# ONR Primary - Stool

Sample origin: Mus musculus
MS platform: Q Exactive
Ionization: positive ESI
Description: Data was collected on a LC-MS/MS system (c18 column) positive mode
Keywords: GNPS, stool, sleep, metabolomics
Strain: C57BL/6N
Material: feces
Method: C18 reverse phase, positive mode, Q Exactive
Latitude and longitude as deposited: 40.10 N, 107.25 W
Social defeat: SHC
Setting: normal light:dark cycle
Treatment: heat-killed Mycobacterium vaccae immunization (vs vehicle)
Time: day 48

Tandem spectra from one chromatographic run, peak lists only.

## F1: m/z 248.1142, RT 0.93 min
+++ [over 40%]: [248.1141]
++ [10 to 40%]: [230.1039]
+ [up to 10%]: [84.0810	209.0466]

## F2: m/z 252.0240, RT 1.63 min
+++ [over 40%]: [252.0240]
++ [10 to 40%]: [207.0766	233.0924]
+ [up to 10%]: [234.0967]

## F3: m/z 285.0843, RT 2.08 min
+++ [over 40%]: [84.0812	130.0866	134.0964	260.1484	267.1145]
++ [10 to 40%]: [60.0790]

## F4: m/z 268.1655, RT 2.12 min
+++ [over 40%]: [132.0768	268.1649]
++ [10 to 40%]: [69.0701	90.0552]

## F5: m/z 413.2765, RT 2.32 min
+++ [over 40%]: [413.2756]
++ [10 to 40%]: [70.0653	98.0964	241.1557	350.2437	368.2543]
+ [up to 10%]: [72.0810	84.0806	111.0917]

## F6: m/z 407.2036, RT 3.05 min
+++ [over 40%]: [407.2037]
++ [10 to 40%]: [120.0807	323.1960]
+ [up to 10%]: [72.0813	84.0809	86.0964	87.0792	267.2033	401.9257	401.9890]

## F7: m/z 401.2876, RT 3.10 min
+++ [over 40%]: [401.2871]
+ [up to 10%]: [84.0810	86.0965	115.9565	123.0795	158.1786	229.0742	247.0842	295.1202]

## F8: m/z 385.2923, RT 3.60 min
+++ [over 40%]: [385.2927]
+ [up to 10%]: [84.0811	159.1186	237.1967	323.7368]

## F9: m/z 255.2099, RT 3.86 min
+++ [over 40%]: [255.2113]
++ [10 to 40%]: [95.0859	143.0857	157.1013	159.1166]
+ [up to 10%]: [59.9385	72.0711	81.0698	84.0814	91.9124	107.0852	129.0696	171.1176	185.1324	199.0741]

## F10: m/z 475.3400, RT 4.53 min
+++ [over 40%]: [475.3411]
++ [10 to 40%]: [95.0855	352.1184]
+ [up to 10%]: [67.0547	81.0395	93.0701	211.1133	213.9873	285.0244	303.0163	334.3953	378.1977	422.1969]

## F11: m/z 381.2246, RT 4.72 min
+++ [over 40%]: [381.2244]
+ [up to 10%]: [79.0551	81.0698	83.0424	91.9123	95.0855	107.0854	109.1017	121.1013	159.1171	363.2537	363.3004]

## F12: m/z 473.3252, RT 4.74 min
+++ [over 40%]: [473.3245]
++ [10 to 40%]: [119.0855	173.1327	175.1472	187.1476	432.2794]
+ [up to 10%]: [84.0810	87.9797	95.0857	104.0415	105.0704	107.0859	121.1007	149.1324	159.1166	161.1328	190.9573	191.1434	455.3152]
